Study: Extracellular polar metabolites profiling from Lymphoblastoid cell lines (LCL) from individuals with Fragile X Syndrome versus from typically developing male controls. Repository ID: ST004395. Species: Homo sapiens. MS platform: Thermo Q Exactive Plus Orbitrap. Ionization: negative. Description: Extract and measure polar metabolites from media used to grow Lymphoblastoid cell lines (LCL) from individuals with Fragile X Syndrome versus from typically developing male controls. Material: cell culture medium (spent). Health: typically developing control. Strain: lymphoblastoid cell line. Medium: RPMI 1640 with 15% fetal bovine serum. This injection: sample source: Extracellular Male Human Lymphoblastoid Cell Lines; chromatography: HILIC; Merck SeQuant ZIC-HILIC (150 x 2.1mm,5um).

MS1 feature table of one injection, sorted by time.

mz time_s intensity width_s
231.006 325 5.2e4 6
550.053 325 4.9e4 9
339.927 325 4.7e4 13
317.102 325 3.6e5 9
204.017 327 1.9e5 13
396.087 327 1.8e5 10
135.970 327 9.0e4 6
333.092 328 3.0e5 17
89.050 328 2.0e5 9
275.996 328 1.1e5 6
319.598 328 8.8e4 23
110.999 328 8.0e4 6
185.111 328 7.0e4 9
158.081 328 5.8e4 7
229.073 328 5.0e4 4
227.068 328 5.0e4 14
263.105 328 4.7e4 4
131.083 329 2.0e5 10
88.039 329 1.4e5 13
185.154 329 1.2e5 16
181.036 329 1.1e5 6
85.028 329 1.1e5 13
248.007 329 8.9e4 17
220.083 329 5.7e4 9
312.938 330 5.2e4 7
149.046 331 3.8e5 7
161.046 331 2.8e5 10
216.088 331 2.6e5 7
125.034 331 2.4e5 14
146.035 331 2.2e5 7
135.055 331 2.1e5 10
94.003 331 1.8e5 6
76.003 331 1.8e5 6
134.071 331 1.8e5 6
191.057 331 1.7e5 13
164.046 331 1.6e5 9
100.039 331 1.5e5 9
96.055 331 1.5e5 17
138.030 331 1.4e5 11
166.061 331 1.4e5 11
162.077 331 1.3e5 9
139.050 331 1.2e5 11
191.093 331 1.1e5 9
110.043 331 1.1e5 10
170.046 331 1.1e5 6
117.045 331 1.0e5 7
94.028 331 1.0e5 6
112.039 331 9.7e4 27
179.056 331 8.7e4 6
320.100 331 5.9e4 13
339.430 331 5.5e4 4
235.170 331 5.1e4 4
279.111 331 4.8e4 4
343.597 331 4.6e4 4
364.037 331 5.2e4 9
342.097 332 4.8e5 19
175.062 332 4.7e5 21
144.056 332 4.3e5 20
189.077 332 4.3e5 20
198.078 332 4.2e5 33
177.077 332 3.8e5 33
187.062 332 3.5e5 10
213.089 332 3.4e5 13
146.071 332 3.3e5 21
202.073 332 3.0e5 10
184.062 332 2.9e5 18
119.024 332 2.9e5 14
210.078 332 2.8e5 13
116.024 332 2.6e5 9
133.039 332 2.5e5 9
158.046 332 2.5e5 6
183.067 332 2.5e5 14
137.035 332 2.2e5 17
200.093 332 2.2e5 11
155.035 332 2.2e5 9
174.077 332 2.1e5 7
203.093 332 2.0e5 4
196.062 332 2.0e5 10
201.077 332 2.0e5 10
156.056 332 1.8e5 13
152.045 332 1.7e5 7
212.094 332 1.6e5 11
159.030 332 1.6e5 6
158.071 332 1.5e5 7
199.062 332 1.5e5 7
211.073 332 1.5e5 6
150.030 332 1.5e5 9
224.094 332 1.4e5 9
200.057 332 1.4e5 7
176.082 332 1.4e5 7
120.019 332 1.4e5 7
151.050 332 1.3e5 11
226.073 332 1.3e5 6
174.066 332 1.2e5 6
227.105 332 1.2e5 6
251.105 332 1.2e5 6
188.093 332 1.2e5 6
182.046 332 1.1e5 6
140.045 332 1.1e5 6
143.035 332 1.1e5 6
213.078 332 1.1e5 4
135.019 332 1.1e5 6
185.046 332 1.1e5 6
269.116 332 9.8e4 10
172.070 332 9.7e4 6
177.041 332 9.6e4 6
212.057 332 9.2e4 6
280.095 332 8.9e4 4
193.072 332 8.5e4 7
246.099 332 8.3e4 4
234.099 332 7.3e4 4
254.104 332 6.7e4 9
236.094 332 6.5e4 4
241.072 332 6.4e4 4
252.089 332 6.3e4 4
281.116 332 6.2e4 4
227.093 332 6.2e4 4
292.096 332 5.9e4 4
290.116 332 5.7e4 4
238.084 332 5.2e4 9
270.111 332 5.1e4 11
221.068 332 4.9e4 4
271.131 332 4.7e4 4
321.122 332 4.7e4 4
303.120 332 4.6e4 6
260.116 332 4.6e4 4
283.131 332 4.6e4 4
233.104 332 4.6e4 4
123.019 334 1.8e5 10
135.970 334 1.5e5 6
164.082 334 1.5e5 6
147.030 334 1.4e5 7
466.074 334 1.1e5 18
250.084 334 6.5e4 4
404.166 334 5.9e4 4
579.921 334 5.5e4 6
269.079 334 5.2e4 4
254.115 334 5.0e4 7
243.123 334 4.7e4 4
99.924 335 1.7e5 21
168.014 335 1.5e5 7
233.154 335 8.8e4 4
316.054 335 7.5e4 4
244.120 335 5.1e4 4
332.174 335 5.1e4 4
243.955 335 4.7e4 24
228.052 335 4.6e4 4
89.026 336 2.2e5 6
131.041 336 1.9e5 14
183.970 336 1.8e5 18
226.830 336 1.8e5 3
255.100 336 1.8e5 5
114.933 336 1.7e5 23
509.146 336 1.7e5 5
231.100 336 7.6e4 6
276.100 336 7.2e4 4
221.154 336 6.4e4 4
259.095 336 5.8e4 4
221.104 336 5.6e4 7
313.995 336 5.6e4 10
468.070 336 5.5e4 18
265.095 336 5.4e4 4
339.428 336 5.0e4 4
128.023 338 4.9e5 7
217.083 338 1.9e5 14
581.110 338 1.7e5 16
280.131 338 8.9e4 6
278.116 338 8.0e4 4
343.095 338 7.6e4 4
349.902 338 7.1e4 4
258.081 339 4.8e5 13
408.090 339 2.5e5 16
97.057 339 2.3e5 13
339.123 339 2.0e5 14
199.170 339 1.9e5 125
265.148 339 1.9e5 13
205.159 339 1.8e5 129
181.954 339 1.7e5 10
559.115 339 1.4e5 14
201.965 339 1.1e5 7
442.040 339 9.4e4 6
280.057 339 6.7e4 4
229.964 341 4.0e5 18
158.046 341 3.2e5 10
84.044 341 2.5e5 17
164.046 341 2.4e5 21
119.034 341 2.4e5 16
230.104 341 2.0e5 4
232.084 341 1.8e5 4
243.100 341 1.6e5 4
241.083 341 1.6e5 16
227.948 341 1.5e5 13
295.034 341 1.4e5 14
223.073 341 1.3e5 6
281.065 341 1.0e5 4
249.089 341 9.0e4 4
617.100 341 8.8e4 11
296.126 341 8.2e4 4
240.100 341 7.6e4 4
241.121 341 7.6e4 4
